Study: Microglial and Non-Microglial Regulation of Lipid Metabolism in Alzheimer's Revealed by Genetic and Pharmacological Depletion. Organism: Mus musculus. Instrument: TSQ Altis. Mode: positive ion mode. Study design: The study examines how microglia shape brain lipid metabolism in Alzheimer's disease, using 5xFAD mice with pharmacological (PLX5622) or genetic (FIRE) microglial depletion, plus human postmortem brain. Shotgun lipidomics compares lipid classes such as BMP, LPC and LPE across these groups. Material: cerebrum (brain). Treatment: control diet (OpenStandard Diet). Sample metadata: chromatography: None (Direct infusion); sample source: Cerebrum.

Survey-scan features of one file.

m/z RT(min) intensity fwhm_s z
903.2 5.72 1.2e5 16 -
893.4 5.72 1.2e5 6 -
911.3 5.72 1.1e5 9 -
684.2 5.72 1.1e5 9 -
982.3 5.72 1.0e5 18 -
909.9 5.72 1.0e5 14 -
973.7 5.72 9.4e4 17 -
947.4 5.72 8.3e4 10 -
637.0 5.73 1.3e5 15 -
944.0 5.73 1.2e5 14 -
906.7 5.73 1.1e5 19 -
666.4 5.73 1.1e5 14 -
928.0 5.73 1.1e5 12 -
977.6 5.73 1.0e5 10 1
609.2 5.74 1.3e5 18 -
642.4 5.74 1.1e5 22 -
998.8 5.74 1.1e5 31 -
607.4 5.74 1.1e5 25 -
926.3 5.74 1.1e5 18 -
891.3 5.74 1.0e5 10 -
969.3 5.74 7.9e4 16 -
975.4 5.74 7.7e4 9 -
730.0 5.76 1.2e5 10 -
986.0 5.76 1.0e5 13 -
870.0 5.76 8.6e4 6 -
744.9 5.77 1.2e5 9 -
619.1 5.77 1.2e5 18 -
702.3 5.77 1.0e5 10 -
868.1 5.78 1.1e5 16 -
608.5 5.78 7.9e4 14 -
711.9 5.80 1.3e5 14 -
951.4 5.80 1.2e5 18 -
999.4 5.80 1.1e5 11 -
905.2 5.80 1.0e5 11 -
939.0 5.80 1.0e5 26 -
994.1 5.80 8.5e4 24 -
714.3 5.81 1.2e5 14 -
935.8 5.81 1.1e5 24 -
722.1 5.81 1.1e5 5 -
967.2 5.81 6.0e4 6 -
702.0 5.82 1.2e5 13 -
933.3 5.82 1.1e5 15 -
940.5 5.82 1.1e5 14 -
663.9 5.82 1.0e5 12 -
984.0 5.82 1.0e5 10 -
951.8 5.82 8.9e4 10 -
708.1 5.84 1.2e5 4 -
640.7 5.84 1.0e5 8 -
953.6 5.84 9.9e4 26 -
962.9 5.84 9.8e4 23 -
665.9 5.84 8.7e4 13 -
656.0 5.85 1.0e5 20 -
895.2 5.85 9.4e4 4 -
928.3 5.85 9.0e4 7 -
983.1 5.85 7.8e4 13 -
720.5 5.86 1.2e5 6 -
614.1 5.86 1.2e5 10 -
717.0 5.86 1.2e5 3 -
911.5 5.86 1.1e5 14 -
684.8 5.86 1.1e5 10 -
961.6 5.86 8.9e4 9 -
920.0 5.86 8.7e4 4 -
823.3 5.88 1.3e5 14 -
921.4 5.88 1.1e5 7 -
643.0 5.88 1.0e5 8 -
883.1 5.88 9.7e4 8 -
617.8 5.89 1.1e5 5 -
876.2 5.89 1.0e5 18 -
975.3 5.89 8.5e4 11 1
635.0 5.91 1.2e5 8 -
866.9 5.91 1.1e5 16 -
664.4 5.91 1.1e5 14 -
984.9 5.91 1.0e5 31 -
962.0 5.91 7.5e4 15 -
702.6 5.92 1.3e5 21 -
948.1 5.92 1.1e5 11 -
894.9 5.93 8.8e4 9 -
610.2 5.93 8.6e4 5 -
875.2 5.93 8.0e4 16 -
684.1 5.93 7.5e4 8 -
997.4 5.95 1.2e5 22 -
996.3 5.95 1.2e5 14 -
873.7 5.95 1.0e5 10 -
619.8 5.95 7.8e4 4 -
668.0 5.95 6.3e4 8 -
650.0 5.95 6.2e4 10 -
954.0 5.96 1.2e5 10 -
600.7 5.96 1.2e5 6 -
608.0 5.96 8.4e4 6 -
881.4 5.97 1.2e5 7 -
901.9 5.97 1.1e5 20 -
714.6 5.97 1.1e5 22 -
870.9 5.97 1.1e5 6 -
713.0 5.97 1.1e5 12 -
878.2 5.97 1.0e5 5 -
984.5 5.97 1.0e5 17 -
606.0 5.97 9.7e4 14 1
947.1 5.97 9.2e4 13 -
923.0 5.97 9.2e4 10 -
879.6 5.99 1.2e5 22 -
982.6 5.99 1.1e5 13 -
644.1 5.99 1.1e5 6 -
936.6 5.99 9.9e4 27 -
924.2 5.99 9.9e4 25 -
953.1 5.99 9.4e4 14 -
671.3 6.00 1.2e5 14 -
866.4 6.00 1.1e5 22 -
938.5 6.00 1.1e5 12 -
646.1 6.00 7.2e4 8 -
906.9 6.01 1.2e5 6 -
883.2 6.01 1.1e5 8 -
957.4 6.01 9.8e4 6 -
922.2 6.01 8.8e4 9 -
877.0 6.01 8.7e4 16 -
872.9 6.03 1.2e5 22 -
644.4 6.03 1.1e5 23 -
904.4 6.03 1.1e5 11 -
640.7 6.03 1.1e5 3 -
975.7 6.03 1.1e5 4 1
664.9 6.03 9.6e4 18 -
931.4 6.03 9.4e4 10 -
989.2 6.03 8.0e4 10 -
647.0 6.04 1.3e5 5 -
657.8 6.04 1.2e5 16 -
637.0 6.04 1.1e5 7 -
862.0 6.04 1.1e5 14 -
986.1 6.04 9.7e4 7 -
627.1 6.04 9.4e4 10 -
972.8 6.04 9.4e4 13 -
642.7 6.04 9.3e4 18 -
668.8 6.04 8.3e4 11 -
641.2 6.05 1.3e5 14 -
962.5 6.05 1.1e5 11 -
940.2 6.05 9.8e4 8 -
964.9 6.05 9.7e4 15 -
912.3 6.07 1.1e5 7 -
992.3 6.07 9.3e4 26 -
961.5 6.07 8.7e4 33 -
711.7 6.08 1.1e5 9 -
652.6 6.08 1.1e5 18 -
960.2 6.08 9.4e4 14 -
890.7 6.09 1.1e5 15 -
645.9 6.09 1.1e5 6 -
990.4 6.09 1.0e5 18 -
649.0 6.09 8.8e4 6 -
885.1 6.09 7.2e4 7 -
833.2 6.11 1.3e5 7 -
727.5 6.11 1.2e5 18 -
676.0 6.11 1.1e5 18 -
968.5 6.11 1.1e5 32 -
639.0 6.11 1.1e5 33 -
890.0 6.11 1.1e5 6 -
957.8 6.11 1.0e5 19 -
932.2 6.11 9.5e4 22 -
667.2 6.11 9.5e4 14 -
967.1 6.11 9.4e4 9 -
601.9 6.11 8.6e4 7 -
909.2 6.11 8.0e4 15 -
915.1 6.12 9.3e4 7 -
965.2 6.12 9.2e4 13 -
606.8 6.12 8.7e4 5 -
997.0 6.12 8.1e4 38 -
950.9 6.12 7.9e4 6 -
993.3 6.12 7.0e4 10 -
618.6 6.13 1.2e5 14 -
897.2 6.13 1.2e5 8 -
902.4 6.13 9.2e4 8 -
976.1 6.13 9.1e4 9 -
960.7 6.13 8.9e4 21 -
963.4 6.13 8.3e4 26 -
988.2 6.13 7.9e4 10 -
704.8 6.15 1.1e5 11 -
623.1 6.15 1.1e5 15 -
964.3 6.15 8.6e4 10 -
931.2 6.15 8.4e4 13 -
671.5 6.16 1.2e5 35 -
920.2 6.16 9.3e4 10 -
991.7 6.16 8.8e4 37 -
703.1 6.16 8.7e4 6 -
878.0 6.16 8.6e4 5 -
973.3 6.16 8.5e4 8 -
634.1 6.16 7.1e4 6 -
908.0 6.17 1.2e5 6 -
907.3 6.17 1.0e5 10 -
643.8 6.17 9.5e4 5 -
640.9 6.17 9.3e4 6 -
905.3 6.17 9.2e4 18 -
685.8 6.17 9.2e4 5 -
948.2 6.17 8.3e4 7 -
966.1 6.17 6.7e4 4 -
677.1 6.19 1.2e5 10 -
663.6 6.19 1.1e5 14 -
930.2 6.19 1.0e5 21 -
687.9 6.19 9.1e4 14 -
894.9 6.19 8.9e4 9 -
865.9 6.19 7.2e4 8 -
950.0 6.19 7.1e4 5 -
732.9 6.20 1.3e5 10 -
935.7 6.20 1.1e5 13 -
649.9 6.20 1.1e5 10 -
612.8 6.20 9.7e4 10 -
628.6 6.21 1.3e5 11 -
726.9 6.21 1.2e5 8 1
942.2 6.21 9.4e4 4 -
688.8 6.23 1.1e5 7 -
605.2 6.23 1.1e5 10 -
984.0 6.24 1.0e5 19 -
713.1 6.24 9.1e4 9 -
698.0 6.24 5.7e4 6 -
860.0 6.25 1.2e5 5 -
912.4 6.25 1.1e5 11 -
827.0 6.25 1.1e5 7 -
943.2 6.25 9.8e4 14 -
954.2 6.25 6.9e4 6 -
972.2 6.27 1.0e5 3 -
663.1 6.28 1.0e5 26 -
905.7 6.28 9.8e4 6 -
610.8 6.28 9.7e4 18 -
649.1 6.28 7.5e4 5 -
750.8 6.29 1.3e5 7 -
898.3 6.31 1.3e5 5 -
939.8 6.31 1.1e5 37 -
703.9 6.31 7.9e4 8 -
625.8 6.31 5.1e4 7 -
972.7 6.32 1.0e5 14 -
643.2 6.33 1.3e5 3 -
719.3 6.33 1.1e5 8 -
612.0 6.33 1.1e5 18 -
988.8 6.33 9.0e4 14 -
941.2 6.33 8.8e4 4 -
987.3 6.33 8.6e4 18 -
926.9 6.33 7.9e4 6 -
949.5 6.33 7.1e4 20 -
906.3 6.35 1.2e5 14 -
856.9 6.35 1.1e5 12 -
639.9 6.35 1.0e5 12 -
920.4 6.35 1.0e5 12 -
699.7 6.35 9.6e4 17 -
932.3 6.35 9.3e4 16 -
666.7 6.35 8.0e4 5 -
879.3 6.36 1.1e5 13 -
923.1 6.36 1.1e5 11 -
881.0 6.36 1.1e5 10 -
891.2 6.36 1.1e5 14 -
947.3 6.36 9.0e4 12 -
950.3 6.36 8.8e4 4 -
969.4 6.36 7.7e4 9 -
623.1 6.37 1.2e5 5 -
971.3 6.37 1.2e5 16 -
945.2 6.37 9.9e4 15 -
977.4 6.37 9.6e4 27 -
890.3 6.37 8.0e4 7 -
905.1 6.37 7.0e4 13 -
866.6 6.39 1.2e5 34 -
667.1 6.39 1.0e5 9 -
758.0 6.39 9.8e4 10 -
755.9 6.39 9.8e4 6 -
940.3 6.39 9.0e4 8 -
983.6 6.39 8.9e4 16 -
910.7 6.39 8.3e4 6 -
917.4 6.39 8.2e4 7 -
986.0 6.39 6.9e4 5 -
827.9 6.40 1.2e5 6 -
652.9 6.40 8.8e4 5 -
935.3 6.40 7.5e4 7 -
859.9 6.40 7.2e4 6 -
919.0 6.40 6.8e4 11 -
951.7 6.40 6.8e4 11 -
852.0 6.41 1.0e5 13 -
902.9 6.41 1.0e5 5 -
873.9 6.41 1.0e5 22 -
638.0 6.41 9.7e4 11 -
982.2 6.41 6.9e4 10 -
902.0 6.43 1.0e5 6 -
987.8 6.43 1.0e5 25 -
952.3 6.43 9.8e4 10 1
942.9 6.43 9.6e4 20 -
892.2 6.43 9.3e4 12 1
603.0 6.44 1.3e5 14 -
688.8 6.44 1.3e5 7 -
870.6 6.44 1.2e5 59 -
941.6 6.44 1.1e5 25 -
930.6 6.44 1.1e5 16 -
928.2 6.44 9.6e4 28 -
966.1 6.44 7.9e4 4 -
948.2 6.44 7.8e4 18 -
608.6 6.44 7.7e4 10 -
702.8 6.44 7.5e4 8 -
924.1 6.44 5.2e4 5 -
717.2 6.45 1.1e5 5 -
704.0 6.45 8.7e4 10 -
644.9 6.45 7.9e4 6 -
969.8 6.47 1.3e5 50 -
942.0 6.47 1.1e5 10 -
878.9 6.47 1.1e5 7 -
866.9 6.47 9.6e4 16 -
920.8 6.47 9.5e4 14 -
607.6 6.47 9.4e4 15 -
984.9 6.47 8.6e4 10 -
878.3 6.48 1.1e5 5 -
928.8 6.48 1.0e5 18 -
929.9 6.48 1.0e5 13 -
671.8 6.48 6.8e4 3 -
660.8 6.49 1.0e5 13 -
871.3 6.49 1.0e5 20 -
981.8 6.49 9.7e4 21 -
846.5 6.49 9.1e4 6 -
845.0 6.49 8.0e4 6 -
675.8 6.49 7.8e4 7 -
665.0 6.49 7.6e4 9 -
980.1 6.51 1.0e5 9 -
991.9 6.51 9.1e4 27 1
606.0 6.51 8.7e4 10 -
676.6 6.51 8.5e4 14 -
984.5 6.51 8.4e4 16 -
990.9 6.51 8.3e4 15 -
906.8 6.51 8.2e4 6 -
623.9 6.52 9.1e4 6 -
976.9 6.52 8.7e4 10 -
925.4 6.52 8.4e4 13 -
664.1 6.52 7.0e4 8 -
957.2 6.52 5.6e4 15 -
889.7 6.53 1.1e5 17 -
869.0 6.53 9.3e4 9 -
703.1 6.53 9.2e4 11 -
988.6 6.53 8.9e4 13 -
979.4 6.53 8.4e4 9 -
929.5 6.53 7.6e4 6 -
629.1 6.55 1.3e5 5 -
605.0 6.55 1.3e5 12 -
886.2 6.55 1.2e5 3 -
728.9 6.55 9.4e4 2 -
978.8 6.55 5.8e4 10 -
706.3 6.56 1.1e5 9 -
708.1 6.56 1.0e5 10 -
944.0 6.56 1.0e5 10 -
994.6 6.56 9.9e4 19 -
998.6 6.56 9.3e4 26 -
911.0 6.56 9.1e4 15 -
885.2 6.56 7.6e4 22 -
954.0 6.56 7.1e4 10 -
619.2 6.57 1.2e5 18 -
642.5 6.57 1.1e5 21 -
718.7 6.57 1.1e5 17 -
959.3 6.57 7.7e4 6 1
684.2 6.57 7.3e4 6 -
641.0 6.57 6.6e4 9 -
991.3 6.57 6.0e4 11 -
882.6 6.59 1.3e5 33 -
961.3 6.59 9.5e4 8 -
923.2 6.59 7.1e4 6 -
881.0 6.59 6.7e4 10 -
908.4 6.60 1.1e5 31 -
939.7 6.60 9.8e4 22 -
867.1 6.60 9.7e4 10 -
957.6 6.60 8.0e4 19 -
952.7 6.60 7.6e4 14 -
668.2 6.61 1.2e5 13 -
665.8 6.61 1.2e5 8 -
820.0 6.61 1.1e5 11 -
607.4 6.61 9.5e4 23 -
620.1 6.61 9.0e4 11 -
865.2 6.63 1.2e5 11 -
887.9 6.63 1.2e5 9 -
938.1 6.63 1.1e5 17 1
650.8 6.63 9.0e4 7 -
699.9 6.63 8.8e4 7 -
935.6 6.63 8.1e4 13 -
997.5 6.63 8.0e4 22 -
616.2 6.64 1.2e5 5 -
627.0 6.64 1.2e5 8 -
652.2 6.64 1.0e5 5 -
625.4 6.64 1.0e5 10 -
909.2 6.64 7.9e4 16 -
986.9 6.64 7.7e4 22 -
924.9 6.64 7.2e4 5 -
951.6 6.64 7.2e4 10 -
638.9 6.65 1.1e5 12 -
970.1 6.65 8.8e4 13 -
857.4 6.67 9.8e4 7 -
621.0 6.67 9.7e4 9 -
655.0 6.67 9.6e4 6 -
720.7 6.67 7.5e4 10 -
979.6 6.67 6.3e4 5 -
728.2 6.68 1.2e5 12 -
685.8 6.68 1.1e5 8 -
643.2 6.68 1.0e5 19 -
959.8 6.68 8.5e4 11 -
862.3 6.69 1.1e5 11 -
920.9 6.69 1.1e5 7 -
611.0 6.69 8.9e4 4 -
972.2 6.69 8.7e4 10 -
994.1 6.69 7.6e4 11 -
752.2 6.71 1.3e5 7 -
624.1 6.71 9.1e4 9 -
879.9 6.72 1.0e5 9 -
699.0 6.72 1.0e5 7 -
952.0 6.72 7.9e4 17 -
949.3 6.72 7.6e4 13 -
904.3 6.72 7.3e4 3 -
